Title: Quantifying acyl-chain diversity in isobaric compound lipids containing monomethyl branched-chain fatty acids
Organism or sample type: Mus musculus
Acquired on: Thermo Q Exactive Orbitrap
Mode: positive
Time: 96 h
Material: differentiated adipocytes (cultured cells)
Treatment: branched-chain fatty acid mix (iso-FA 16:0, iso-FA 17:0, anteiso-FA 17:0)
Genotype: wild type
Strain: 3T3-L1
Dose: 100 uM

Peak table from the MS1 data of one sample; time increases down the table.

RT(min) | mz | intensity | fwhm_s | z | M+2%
26.44 | 1711.5696 | 1.2e6 | 5 | 1 | 69
26.44 | 216.4496 | 3.7e5 | 7 | - | -
26.46 | 1716.5235 | 3.6e6 | 6 | 1 | 64
26.46 | 896.8064 | 2.7e6 | 5 | 1 | -
26.46 | 435.3214 | 3.8e5 | 6 | - | -
26.47 | 864.7324 | 2.6e6 | 7 | - | -
26.47 | 523.4717 | 8.7e5 | 18 | 1 | -
26.49 | 910.8210 | 2.4e6 | 9 | 1 | 18
26.49 | 780.7429 | 7.9e5 | 6 | - | -
26.49 | 986.9094 | 4.7e5 | 11 | - | -
26.50 | 1690.5088 | 2.9e6 | 7 | 1 | 63
26.50 | 1685.5513 | 9.6e5 | 8 | 1 | 96
26.50 | 921.7891 | 6.0e5 | 15 | - | -
26.50 | 1060.9458 | 4.5e5 | 11 | 1 | -
26.52 | 859.7150 | 2.1e6 | 8 | 1 | -
26.52 | 1659.5392 | 1.1e6 | 5 | 1 | 73
26.52 | 869.8213 | 7.4e5 | 18 | - | -
26.52 | 972.8952 | 4.0e5 | 13 | - | -
26.52 | 209.9458 | 3.2e5 | 8 | - | -
26.53 | 617.5492 | 4.6e5 | 7 | - | -
26.55 | 1664.4924 | 2.4e6 | 7 | 1 | 84
26.55 | 838.8527 | 2.2e6 | 7 | 1 | -
26.55 | 209.6949 | 4.9e5 | 9 | - | -
26.55 | 611.5393 | 4.0e5 | 9 | - | -
26.55 | 1680.5111 | 3.7e5 | 6 | - | -
26.56 | 860.8061 | 2.7e6 | 9 | 1 | -
26.56 | 890.9070 | 7.0e5 | 4 | 1 | -
26.56 | 912.7479 | 5.9e5 | 5 | - | -
26.56 | 889.7607 | 5.6e5 | 6 | - | -
26.56 | 898.7816 | 3.8e5 | 4 | - | -
26.57 | 890.7251 | 7.6e5 | 6 | - | -
26.57 | 954.8465 | 7.0e5 | 19 | 1 | -
26.57 | 976.9178 | 6.3e5 | 9 | - | -
26.60 | 589.5549 | 8.0e5 | 8 | 1 | -
26.60 | 369.3507 | 3.8e5 | 7 | - | -
26.62 | 962.9089 | 2.9e6 | 9 | 1 | 27
26.62 | 563.5037 | 2.7e6 | 19 | 1 | -
26.62 | 821.7789 | 1.7e6 | 8 | - | -
26.62 | 782.7585 | 1.1e6 | 9 | 1 | -
26.62 | 942.8473 | 9.1e5 | 23 | 1 | -
26.62 | 1744.5496 | 8.5e5 | 6 | 1 | -
26.63 | 561.5236 | 3.0e6 | 10 | 1 | -
26.63 | 1730.5397 | 1.3e6 | 6 | 1 | 80
26.63 | 865.7159 | 1.0e6 | 4 | - | -
26.63 | 865.7342 | 5.6e5 | 4 | - | -
26.66 | 810.7509 | 2.7e6 | 3 | 1 | -
26.66 | 928.8317 | 2.7e6 | 8 | 1 | -
26.66 | 794.7220 | 2.5e6 | 3 | - | -
26.66 | 818.7241 | 2.2e6 | 3 | - | -
26.66 | 806.7225 | 2.0e6 | 3 | - | -
26.66 | 874.7834 | 1.9e6 | 4 | 1 | -
26.66 | 796.7370 | 1.9e6 | 3 | 1 | -
26.66 | 792.7068 | 1.5e6 | 3 | 1 | -
26.66 | 817.7635 | 1.4e6 | 9 | 1 | -
26.66 | 782.7222 | 7.5e5 | 6 | - | -
26.66 | 888.7998 | 6.6e5 | 6 | - | -
26.67 | 1704.5233 | 1.4e6 | 8 | 1 | 69
26.67 | 924.8367 | 7.6e5 | 7 | 1 | -
26.67 | 897.8116 | 6.6e5 | 5 | - | -
26.67 | 795.7619 | 4.9e5 | 6 | - | -
26.67 | 576.5063 | 4.9e5 | 13 | - | -
26.67 | 589.5184 | 4.3e5 | 13 | - | -
26.69 | 862.8223 | 5.7e5 | 9 | 1 | -
26.70 | 896.8539 | 1.6e6 | 9 | - | -
26.70 | 846.7905 | 1.4e6 | 9 | 1 | -
26.70 | 938.9009 | 8.8e5 | 9 | - | -
26.70 | 872.8056 | 6.9e5 | 17 | 1 | -
26.70 | 1673.5496 | 4.4e5 | 6 | 1 | -
26.70 | 853.7340 | 4.0e5 | 8 | - | -
26.70 | 1699.5653 | 3.4e5 | 8 | 1 | -
26.72 | 1678.5093 | 1.6e6 | 6 | 1 | 68
26.72 | 1694.5285 | 5.0e5 | 4 | - | -
26.73 | 859.7141 | 1.3e6 | 9 | 1 | 26
26.75 | 1664.4916 | 1.1e6 | 6 | 1 | 57
26.75 | 873.7302 | 1.0e6 | 9 | 1 | 30
26.76 | 791.7482 | 3.2e6 | 9 | 1 | 16
26.76 | 898.8214 | 2.9e6 | 9 | 1 | 26
26.76 | 813.7301 | 2.4e6 | 9 | 1 | 17
26.76 | 837.8094 | 8.5e5 | 8 | - | -
26.76 | 892.8688 | 7.7e5 | 7 | 1 | -
26.76 | 1634.4802 | 4.2e5 | 5 | 1 | 83
26.76 | 851.8251 | 4.1e5 | 10 | - | -
26.76 | 903.7767 | 3.6e5 | 9 | - | -
26.76 | 1648.4939 | 3.3e5 | 9 | 1 | -
26.79 | 1100.9790 | 4.8e5 | 21 | - | -
26.79 | 547.4715 | 3.3e5 | 12 | - | -
26.80 | 820.7751 | 2.8e6 | 8 | 1 | -
26.80 | 846.7532 | 2.2e6 | 4 | - | -
26.80 | 809.7428 | 1.7e6 | 7 | - | -
26.80 | 796.7373 | 1.6e6 | 3 | - | -
26.80 | 795.7259 | 1.4e6 | 3 | - | -
26.80 | 792.7070 | 1.1e6 | 3 | 1 | -
26.80 | 826.7754 | 1.1e6 | 3 | - | -
26.80 | 811.7543 | 1.1e6 | 3 | - | -
26.80 | 807.7264 | 8.1e5 | 9 | - | -
26.80 | 780.7069 | 6.4e5 | 3 | - | -
26.83 | 765.7323 | 1.4e6 | 8 | 1 | 20
26.83 | 523.4722 | 1.1e6 | 9 | 1 | -
26.83 | 787.7143 | 1.0e6 | 8 | 1 | -
26.83 | 1074.9623 | 8.0e5 | 19 | 1 | -
